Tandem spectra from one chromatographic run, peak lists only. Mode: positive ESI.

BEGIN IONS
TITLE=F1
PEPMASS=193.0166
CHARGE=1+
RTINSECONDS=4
55.0548 353
56.0500 612
57.0705 599
67.0551 390
73.0474 587
79.0548 391
81.0703 677
83.0857 559
87.0434 377
89.0602 443
93.0701 535
95.0859 781
104.0706 551
105.0699 422
107.0855 781
119.0854 636
121.1015 497
133.1008 433
135.0804 785
135.1166 701
147.1168 407
149.0444 533
149.0959 449
167.0554 999
169.0346 463
175.1111 379
177.0902 425
193.0171 411
END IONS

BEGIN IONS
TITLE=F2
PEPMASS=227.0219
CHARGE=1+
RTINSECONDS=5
55.0548 501
57.0704 999
69.0704 958
71.0859 539
83.0859 747
86.0963 364
95.0858 529
97.1014 366
157.1009 358
159.1178 326
187.1105 298
221.1555 658
221.1791 606
END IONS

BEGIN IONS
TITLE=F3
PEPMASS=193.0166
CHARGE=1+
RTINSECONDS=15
57.0707 679
65.8863 251
69.0707 471
73.0473 513
81.0704 645
83.0498 415
93.0702 916
95.0854 658
104.0708 925
107.0856 889
109.0652 464
109.1018 636
119.0857 612
121.1012 751
123.0811 471
123.1171 374
133.1005 496
135.0800 593
135.1164 686
147.1167 537
149.0458 561
149.0597 410
149.0957 446
167.0551 999
169.0352 576
175.1476 433
191.0030 326
193.0166 457
END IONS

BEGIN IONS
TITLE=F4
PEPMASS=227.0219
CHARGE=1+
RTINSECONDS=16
50.9330 321
55.0548 456
57.0705 846
69.0704 999
71.0859 513
74.9450 362
83.0862 626
95.0862 619
97.1013 468
105.8658 339
111.1172 349
116.1068 403
131.0856 331
171.1167 493
185.0948 457
185.1335 378
211.1100 328
END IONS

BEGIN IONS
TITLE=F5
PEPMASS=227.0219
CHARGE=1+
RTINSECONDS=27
55.0549 887
57.0341 402
57.0705 890
69.0704 999
71.0857 310
81.0702 433
83.0861 573
97.0653 426
105.0703 309
113.0457 306
116.1067 396
118.0662 275
131.0857 377
145.1011 564
185.1327 440
227.0199 293
END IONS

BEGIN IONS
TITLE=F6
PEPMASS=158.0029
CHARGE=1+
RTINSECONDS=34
55.9351 410
56.9429 34
60.9871 20
63.0027 61
70.9585 43
71.9299 25
72.9377 88
78.9976 219
84.0449 24
88.9689 51
89.9403 28
90.9481 84
97.0079 288
105.9351 21
106.9922 570
107.9506 35
113.9639 53
125.0025 999
125.9611 33
128.9508 229
130.9788 34
131.9741 22
135.9453 110
137.0388 44
146.9612 139
148.0183 26
148.9898 24
153.9558 84
END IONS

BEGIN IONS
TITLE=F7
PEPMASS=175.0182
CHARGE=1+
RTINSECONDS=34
55.9351 338
59.0498 26
63.0028 44
71.9299 99
72.0449 59
72.9377 46
78.9976 188
90.9481 104
97.0080 236
102.9479 35
104.0707 27
105.9350 28
106.9922 582
125.0026 999
128.9508 53
130.9788 28
135.9453 68
136.9311 104
137.0388 271
146.9612 29
147.0232 69
148.0969 41
153.9559 46
154.9415 180
158.9630 46
165.0338 39
172.9522 220
175.0181 122
END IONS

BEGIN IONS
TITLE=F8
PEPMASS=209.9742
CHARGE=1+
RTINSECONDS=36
158.9631 131
169.9060 28
170.9138 115
176.9737 609
186.9581 158
187.9165 374
188.9246 186
193.9299 57
204.9687 999
205.9272 370
END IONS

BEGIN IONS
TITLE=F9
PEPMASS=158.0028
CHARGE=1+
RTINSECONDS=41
55.9351 444
56.9429 31
63.0028 67
70.9584 33
71.9299 20
72.9377 97
78.9976 223
88.9689 53
89.9402 33
90.9481 89
97.0079 281
105.9351 26
106.9922 583
107.9506 39
113.9639 74
125.0026 999
125.9611 41
128.0707 33
128.9508 258
130.9789 23
131.9741 29
135.9453 132
137.0389 38
138.0339 22
146.9613 174
148.0184 23
153.9558 94
END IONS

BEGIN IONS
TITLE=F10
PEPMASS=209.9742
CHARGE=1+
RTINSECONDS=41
90.9480 21
140.9523 22
158.9630 127
169.9058 27
170.9139 97
176.9737 641
186.9580 157
187.9165 347
188.9246 167
193.9298 56
204.9687 999
205.9272 361
206.9727 21
END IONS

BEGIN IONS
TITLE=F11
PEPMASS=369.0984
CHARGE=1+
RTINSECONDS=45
57.0706 107
59.0497 31
73.0474 132
74.0970 999
75.1002 34
91.0578 178
136.9311 432
154.9416 590
172.9520 434
190.9624 101
194.9726 125
212.9610 36
212.9834 799
230.9555 32
230.9942 306
253.0143 168
271.0252 346
272.0260 29
273.9768 35
280.8982 104
285.0090 133
298.9091 140
299.0599 32
311.8495 27
312.8537 55
330.8653 70
342.8930 43
358.8894 56
END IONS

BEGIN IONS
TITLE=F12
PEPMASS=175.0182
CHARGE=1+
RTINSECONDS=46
55.9351 393
63.0028 55
71.9299 139
72.0450 24
72.9377 49
73.9455 26
78.9976 185
90.9481 106
97.0079 234
102.9480 40
104.0709 33
105.9351 38
106.9922 601
107.9506 26
108.9585 28
125.0026 999
128.9508 39
130.9789 34
135.9453 79
137.0388 301
147.0231 69
148.0177 24
148.0967 47
153.9559 58
154.9417 32
165.0338 41
172.9521 41
175.0182 128
END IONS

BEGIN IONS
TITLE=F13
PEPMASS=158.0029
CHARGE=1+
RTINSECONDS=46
55.9351 470
56.9429 56
63.0028 64
70.9585 61
71.0497 27
71.9299 35
72.9377 104
78.9976 211
88.9689 56
90.9481 101
97.0080 292
99.0445 34
106.9922 578
107.9506 35
113.0599 44
113.9639 88
114.9844 29
125.0026 999
125.9611 36
128.0706 45
128.9508 221
130.9788 58
131.9741 45
135.9453 115
137.0388 135
146.9612 141
148.9894 36
153.9558 90
END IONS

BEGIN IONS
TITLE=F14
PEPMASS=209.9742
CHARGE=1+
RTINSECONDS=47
55.9350 42
72.9377 30
90.9481 57
99.0445 29
102.9480 28
109.0652 20
142.9790 41
158.9626 131
160.9899 35
165.9923 21
169.9063 26
170.9139 116
176.9737 626
186.9580 150
187.9166 320
188.9246 212
193.9301 51
204.9687 999
205.9272 323
END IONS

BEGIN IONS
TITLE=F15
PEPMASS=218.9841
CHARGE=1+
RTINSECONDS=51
67.0549 33
69.0705 42
72.0449 62
73.0474 83
91.0577 62
93.0700 38
105.0702 38
107.0857 43
119.0854 51
133.1011 38
136.9314 195
154.9416 292
156.9741 36
161.0960 33
172.9523 367
172.9778 46
174.9847 132
178.9220 137
178.9704 57
190.9625 142
195.9364 85
196.9323 999
197.9324 82
198.0007 61
198.9200 560
203.1439 40
207.9421 52
216.9476 57
END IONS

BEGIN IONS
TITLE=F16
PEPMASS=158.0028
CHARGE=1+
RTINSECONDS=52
55.9350 420
63.0027 66
70.9584 20
72.9377 92
78.9975 216
88.9688 51
89.9403 34
90.9481 90
97.0079 282
105.9350 26
106.9921 587
107.9506 48
113.9638 59
125.0025 999
125.9610 43
128.0706 30
128.9507 300
131.9742 24
135.9452 141
146.9612 188
148.0183 24
153.9558 109
END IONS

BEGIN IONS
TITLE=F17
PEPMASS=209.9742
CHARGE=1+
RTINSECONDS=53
99.0443 41
140.9524 20
152.1070 35
158.9632 125
169.9059 34
170.9143 35
176.9738 658
186.9578 163
187.9167 441
188.9247 68
193.9297 61
204.9688 999
205.9272 420
205.9720 21
END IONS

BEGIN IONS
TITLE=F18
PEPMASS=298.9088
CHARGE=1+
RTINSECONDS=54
57.0705 84
74.0970 999
75.1002 24
96.0813 39
102.0918 22
114.0916 30
133.1014 23
187.1117 22
209.1648 65
221.0579 27
227.1750 426
228.1797 46
244.9488 24
258.8874 65
272.9424 28
276.8987 261
278.8950 45
280.8980 282
282.8936 42
298.9090 258
END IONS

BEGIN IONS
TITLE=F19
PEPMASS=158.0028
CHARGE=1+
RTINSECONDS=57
55.9351 423
63.0027 63
72.9377 86
78.9975 219
88.9689 46
89.9403 31
90.9481 84
97.0079 287
99.0444 27
99.0807 21
105.9351 29
106.9922 581
107.9507 43
113.9639 56
117.9348 21
125.0025 999
125.9611 50
128.0706 31
128.9508 296
131.9742 21
135.9453 142
146.9612 183
148.0184 25
153.9558 107
END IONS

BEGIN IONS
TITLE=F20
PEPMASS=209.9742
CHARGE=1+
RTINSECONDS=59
95.0495 23
99.0444 48
109.0651 24
152.1069 48
158.9632 128
169.9062 35
170.9142 28
176.9738 618
186.9578 159
187.9166 396
188.9247 46
193.9298 65
204.9687 999
205.9272 444
END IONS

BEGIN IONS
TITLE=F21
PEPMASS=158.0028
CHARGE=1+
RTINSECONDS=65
55.9351 422
63.0028 65
72.9377 85
78.9976 214
88.9689 54
89.9403 35
90.9481 86
97.0079 283
99.0807 22
105.9351 26
106.9922 597
107.9507 50
113.9639 54
125.0026 999
125.9610 44
128.0708 29
128.9508 305
131.9743 22
135.9453 157
146.9613 187
148.0185 26
153.9558 115
END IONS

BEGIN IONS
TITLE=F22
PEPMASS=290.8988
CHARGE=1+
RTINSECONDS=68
57.0706 28
69.0343 28
74.0969 286
81.0704 29
95.0492 45
99.0450 30
101.0600 28
105.0705 45
107.0858 40
119.0859 45
147.0802 31
159.0809 32
168.0236 38
187.0748 40
188.9250 90
232.8700 34
236.9398 102
247.0087 62
249.8700 40
250.8802 277
267.8827 623
268.8583 54
268.8907 999
269.8922 38
270.8519 28
270.8947 44
285.8933 437
286.9004 43
END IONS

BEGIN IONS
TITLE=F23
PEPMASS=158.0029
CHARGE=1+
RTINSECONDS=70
55.9350 436
63.0027 64
72.0450 66
72.9377 90
78.9975 215
88.9688 51
89.9403 34
90.9481 85
97.0079 277
99.0808 40
100.1124 27
105.9351 26
106.9921 609
107.9506 49
113.9638 55
114.0552 26
117.9349 21
125.0025 999
125.9611 44
128.0706 33
128.9507 311
131.9741 23
135.9452 160
146.9612 195
148.0184 28
153.9557 122
END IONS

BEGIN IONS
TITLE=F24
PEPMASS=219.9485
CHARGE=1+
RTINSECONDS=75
73.0475 61
89.0600 36
91.0573 31
95.0493 27
99.0442 28
105.0701 41
109.0286 40
121.0648 31
134.9813 27
135.0805 34
150.9762 36
163.0750 44
174.9850 70
175.0756 28
176.9792 35
177.0906 33
178.9220 64
178.9710 999
194.9665 67
196.9324 437
196.9820 29
197.9325 48
198.0009 32
198.9191 146
199.9289 48
199.9960 36
205.0854 27
219.9488 114
END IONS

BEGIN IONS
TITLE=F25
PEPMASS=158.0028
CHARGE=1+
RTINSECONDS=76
55.9351 439
63.0028 60
72.9377 83
78.9976 229
88.9689 55
89.9403 32
90.9481 88
97.0080 269
100.1125 29
105.9351 24
106.9922 572
107.9507 52
113.9639 50
125.0026 999
125.9611 44
128.0706 31
128.9508 318
131.9743 23
135.9453 156
146.9613 188
148.0183 26
153.9559 114
END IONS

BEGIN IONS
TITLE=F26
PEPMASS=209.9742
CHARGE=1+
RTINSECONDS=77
71.0499 20
93.0704 31
95.0496 32
99.0445 71
107.0858 37
109.0651 36
114.0917 23
135.0806 31
151.0748 23
153.0907 26
158.9632 131
165.0912 23
169.9057 35
170.9142 31
176.9738 627
186.9579 159
187.9167 402
188.9245 52
193.9300 55
204.9688 999
205.9272 417
END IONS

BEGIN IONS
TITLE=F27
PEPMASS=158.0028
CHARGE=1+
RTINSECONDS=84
55.9351 438
63.0028 61
72.9377 88
73.9455 20
78.9976 208
88.9689 58
89.9403 33
90.9481 88
97.0080 268
105.9351 27
106.9922 583
107.9507 48
113.9639 52
125.0026 999
125.9611 44
128.0707 35
128.9508 323
131.9743 26
135.9454 164
146.9613 198
148.0185 26
153.9559 117
END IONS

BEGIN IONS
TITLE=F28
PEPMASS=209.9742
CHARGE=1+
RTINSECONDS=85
70.0658 47
71.0498 28
93.0702 30
95.0497 34
95.0860 26
99.0444 87
105.0701 25
107.0858 38
109.0650 40
119.0856 23
121.0647 22
123.0805 31
135.0806 33
149.0960 23
151.0759 29
152.0697 29
153.0911 35
158.9634 115
165.0543 35
169.9060 37
170.9140 29
176.9738 599
186.9578 143
187.9166 385
188.9250 58
193.9301 55
204.9687 999
205.9272 408
END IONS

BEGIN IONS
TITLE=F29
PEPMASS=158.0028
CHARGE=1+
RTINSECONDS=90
55.9351 448
63.0028 61
72.9377 81
73.9455 20
78.9976 208
88.9689 54
89.9402 36
90.9481 93
97.0079 284
105.9350 28
106.9922 582
107.9507 48
113.9638 52
117.9349 21
125.0026 999
125.9611 48
128.0707 33
128.9508 311
131.9742 21
135.9453 160
146.9612 197
148.0184 26
153.9558 112
END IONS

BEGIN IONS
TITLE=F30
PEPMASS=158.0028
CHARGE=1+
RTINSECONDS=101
55.9351 469
63.0028 63
72.9377 95
78.9976 212
88.9689 59
89.9404 38
90.9481 87
97.0080 280
105.9351 25
106.9922 593
107.9507 52
113.9639 48
125.0026 999
125.9611 42
128.0706 36
128.9508 324
131.9743 21
135.9453 168
137.9869 21
138.0340 20
146.9613 196
148.0185 29
153.9559 117
END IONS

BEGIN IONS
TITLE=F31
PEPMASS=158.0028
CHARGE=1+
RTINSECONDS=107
55.9351 460
63.0027 64
72.9377 84
78.9976 209
88.9689 57
89.9403 36
90.9481 88
97.0079 279
105.9351 25
106.9922 547
107.9506 46
113.9639 49
125.0025 999
125.9611 46
128.0707 35
128.9508 313
131.9743 23
135.9453 155
138.0340 23
146.9612 204
148.0183 29
153.9558 118
END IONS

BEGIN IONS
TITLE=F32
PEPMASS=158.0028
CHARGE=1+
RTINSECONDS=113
55.9351 446
63.0027 60
72.9377 90
73.9454 21
78.9976 204
88.9689 53
89.9403 39
90.9481 91
97.0079 267
105.9351 28
106.9922 568
107.9506 53
113.9639 47
117.9351 21
125.0026 999
125.9611 44
128.0706 35
128.9508 323
131.9743 21
135.9453 155
138.0339 26
146.9612 198
148.0184 30
153.9558 120
END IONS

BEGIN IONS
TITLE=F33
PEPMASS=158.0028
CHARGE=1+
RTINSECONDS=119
55.9350 463
63.0028 63
72.9377 92
78.9975 217
88.9688 55
89.9403 39
90.9481 82
97.0079 284
105.9350 30
106.9922 573
107.9506 52
113.9638 47
117.9349 20
125.0025 999
125.9611 48
128.0707 32
128.9507 320
131.9742 23
135.9452 162
137.9869 20
138.0342 21
146.9612 205
148.0183 30
153.9558 115
END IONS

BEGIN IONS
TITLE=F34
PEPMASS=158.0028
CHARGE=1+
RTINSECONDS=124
55.9351 445
63.0027 56
72.9377 80
78.9976 198
88.9689 50
89.9403 35
90.9481 89
97.0079 270
105.9351 29
106.9922 577
107.9506 47
113.9638 44
117.9349 21
125.0025 999
125.9612 42
128.0708 34
128.9508 304
131.9743 24
135.9453 151
138.0341 24
146.9612 193
148.0184 32
153.9558 118
END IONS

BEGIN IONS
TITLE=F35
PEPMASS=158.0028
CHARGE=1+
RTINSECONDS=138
55.9351 463
63.0028 63
72.9377 87
78.9976 223
88.9688 51
89.9403 36
90.9481 88
97.0079 280
105.9350 29
106.9922 582
107.9507 53
113.9638 48
117.9348 24
125.0025 999
125.9611 50
128.0706 38
128.9508 340
130.0082 21
131.9743 22
135.9453 161
137.9869 25
138.0340 21
146.9612 204
148.0184 30
153.9558 115
END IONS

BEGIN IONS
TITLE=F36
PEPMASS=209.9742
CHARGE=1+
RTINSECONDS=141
55.0548 25
70.0656 43
81.0702 29
83.0859 64
85.0651 35
93.0704 33
95.0857 26
97.0650 24
99.0443 40
105.0700 26
107.0859 40
109.0649 26
110.0970 32
111.0807 31
113.0347 28
123.0803 29
135.0802 26
141.1022 27
153.1028 31
158.9632 125
169.9063 31
176.9737 592
186.9575 139
187.9166 372
188.9253 42
193.9295 47
204.9687 999
205.9272 379
END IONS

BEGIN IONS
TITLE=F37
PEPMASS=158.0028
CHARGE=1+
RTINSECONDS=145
55.9350 447
63.0027 57
72.9376 91
73.9455 20
78.9975 204
88.9688 53
89.9403 38
90.9481 92
97.0079 269
105.9350 28
106.9921 561
107.9506 51
113.9639 45
125.0025 999
125.9610 40
128.0706 36
128.9507 327
131.9742 24
135.9452 157
137.9868 26
138.0340 29
146.9611 198
148.0185 32
153.9558 120
END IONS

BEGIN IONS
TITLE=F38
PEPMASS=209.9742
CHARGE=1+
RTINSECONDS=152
69.0340 26
71.0495 26
81.0702 30
93.0701 35
95.0859 59
97.0650 27
99.0442 36
107.0858 49
109.0651 38
123.0805 27
125.0597 37
133.1010 26
135.0803 38
149.0956 27
151.1118 39
153.0903 26
158.9631 111
169.9065 26
170.9136 26
175.1111 49
176.9738 623
186.9577 156
187.9166 342
188.9249 35
193.1213 33
193.9297 56
204.9687 999
205.9272 374
END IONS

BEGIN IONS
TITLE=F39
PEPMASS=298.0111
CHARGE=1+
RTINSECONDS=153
55.0185 999
56.0219 33
57.0706 47
72.9377 21
74.0970 367
89.9403 59
90.9482 23
95.0495 36
95.0861 20
99.0039 23
99.0445 20
107.9508 75
124.0151 25
125.9612 64
133.9672 26
148.9774 30
150.9733 21
151.9765 52
153.9721 64
161.9613 32
179.9712 21
218.1007 39
221.1188 20
258.8893 29
276.8985 100
280.8987 36
293.9642 46
END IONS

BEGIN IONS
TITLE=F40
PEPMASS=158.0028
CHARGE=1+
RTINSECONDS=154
55.9351 471
63.0028 59
72.9377 84
78.9976 197
88.9689 55
89.9403 31
90.9482 82
97.0080 277
105.9351 24
106.9922 559
107.9506 47
113.9639 46
117.9348 20
125.0026 999
125.9612 46
128.0707 42
128.9508 329
131.9743 22
135.9454 162
137.9869 30
138.0341 29
146.9613 212
148.0186 34
153.9558 123
END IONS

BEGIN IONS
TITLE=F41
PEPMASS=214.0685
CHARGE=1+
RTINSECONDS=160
55.9351 46
58.0658 999
59.0692 45
74.0968 25
81.0702 41
85.0650 23
95.0857 21
100.0761 185
101.0597 27
111.0437 28
154.1223 28
155.0697 30
158.9629 20
172.0577 88
176.9738 106
187.0545 41
192.9768 22
202.9886 28
203.9118 36
204.9394 27
204.9681 139
205.0652 34
END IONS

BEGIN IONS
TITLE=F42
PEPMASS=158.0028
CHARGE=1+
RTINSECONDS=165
55.9351 455
63.0028 56
72.9377 86
78.9976 204
88.9689 52
89.9403 36
90.9481 88
97.0079 269
105.9351 26
106.9922 566
107.9507 47
113.9639 49
117.9348 20
125.0026 999
125.9611 44
128.0707 37
128.9508 323
131.9743 22
135.9453 157
137.9869 28
138.0340 27
146.9612 200
148.0184 35
153.9558 123
END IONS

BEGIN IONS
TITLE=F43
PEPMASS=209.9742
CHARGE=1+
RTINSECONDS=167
81.0702 28
91.0546 25
93.0700 22
95.0857 27
99.0442 25
107.0858 29
109.0649 20
123.0807 29
144.9611 21
151.0753 22
153.0914 27
158.9629 106
165.0909 24
169.9065 30
170.9141 25
176.9737 643
186.9575 159
187.9165 320
188.9241 33
193.9301 45
204.9686 999
205.9272 349
END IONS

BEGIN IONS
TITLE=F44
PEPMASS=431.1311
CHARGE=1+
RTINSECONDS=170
57.0705 108
71.0860 30
74.0970 999
75.1002 57
85.1013 29
89.0597 31
98.9842 26
149.0230 31
151.0743 22
171.1394 21
203.0677 23
303.3266 26
431.1283 215
END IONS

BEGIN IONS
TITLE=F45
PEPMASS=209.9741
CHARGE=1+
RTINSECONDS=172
69.0704 21
71.0496 23
81.0702 26
91.0545 21
93.0703 31
95.0858 32
99.0442 28
105.0698 21
107.0855 31
123.0804 31
151.1113 22
153.0909 24
158.9633 124
169.9055 25
176.9737 634
186.9577 137
187.9165 372
188.9246 42
193.9308 49
204.9686 999
205.9272 367
END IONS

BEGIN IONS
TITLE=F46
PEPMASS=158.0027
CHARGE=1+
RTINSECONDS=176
55.9350 430
63.0027 61
72.9377 85
73.9456 20
78.9975 207
84.0449 29
88.9688 54
89.9403 33
90.9481 90
97.0079 267
105.9351 24
106.9921 581
107.9506 47
113.9639 39
125.0025 999
125.9610 41
128.0707 40
128.9507 311
130.0079 20
131.9742 22
135.9452 151
137.9869 30
138.0340 24
146.9612 191
148.0183 37
153.9558 112
END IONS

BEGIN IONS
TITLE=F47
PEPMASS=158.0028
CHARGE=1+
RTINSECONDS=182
55.9351 448
63.0027 62
72.9377 80
78.9976 210
88.9689 48
89.9403 35
90.9481 87
97.0079 262
105.9351 28
106.9922 586
107.9506 48
113.9638 41
117.9348 22
125.0026 999
125.9610 50
128.0707 40
128.9508 315
131.9743 23
135.9453 149
137.9868 28
138.0340 32
146.9612 208
148.0185 36
153.9559 114
END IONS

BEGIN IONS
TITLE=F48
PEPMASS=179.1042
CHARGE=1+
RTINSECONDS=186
81.0702 26
83.0860 25
84.0449 25
93.0703 35
99.0444 33
100.1121 23
105.0702 22
107.0859 27
111.9684 28
116.9659 36
119.0852 22
121.1011 36
135.0802 34
139.9819 62
156.9744 30
158.9629 121
174.9848 216
176.9736 999
179.1056 31
END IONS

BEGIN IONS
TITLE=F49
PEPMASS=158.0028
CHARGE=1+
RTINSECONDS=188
55.9351 427
63.0027 57
72.9377 84
78.9976 199
88.9688 51
89.9403 28
90.9481 86
97.0079 270
105.9351 26
106.9922 559
107.9506 44
113.9638 53
125.0026 999
125.9611 46
128.0707 41
128.9508 308
130.0081 23
131.9741 27
135.9453 151
137.9869 32
138.0342 36
146.9613 197
148.0182 37
153.9558 113
END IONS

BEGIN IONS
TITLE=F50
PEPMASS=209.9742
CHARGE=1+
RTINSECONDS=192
79.0546 21
81.0705 41
93.0702 48
95.0491 22
95.0856 23
97.0648 23
99.0444 52
107.0853 29
109.0647 29
111.0805 24
123.0802 31
133.1008 35
135.0797 24
140.9530 21
144.9607 21
151.1112 39
153.0904 29
158.9632 113
169.9058 31
170.9134 37
176.9738 651
186.9576 145
187.9167 327
188.9231 34
192.1015 29
193.9296 58
204.9687 999
205.9272 331
END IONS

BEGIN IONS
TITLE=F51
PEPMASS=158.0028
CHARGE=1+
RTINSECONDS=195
55.9351 441
63.0027 61
72.9377 83
78.9976 201
88.9689 56
89.9403 31
90.9481 85
97.0079 276
105.9351 28
106.9922 578
107.9507 46
113.9639 43
125.0026 999
125.9611 42
128.0707 41
128.9508 311
130.0080 22
131.9745 21
135.9453 146
137.9870 34
138.0339 35
146.9612 199
148.0182 38
153.9558 117
END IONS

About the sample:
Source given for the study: environmental samples
Acquired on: Q Exactive HF
Preparation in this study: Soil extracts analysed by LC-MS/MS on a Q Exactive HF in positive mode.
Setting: forest
Method: positive mode LC-MS/MS, Q Exactive HF
Material: forest soil
Project: Tuebingen Forest Soil Meta-Metabolome
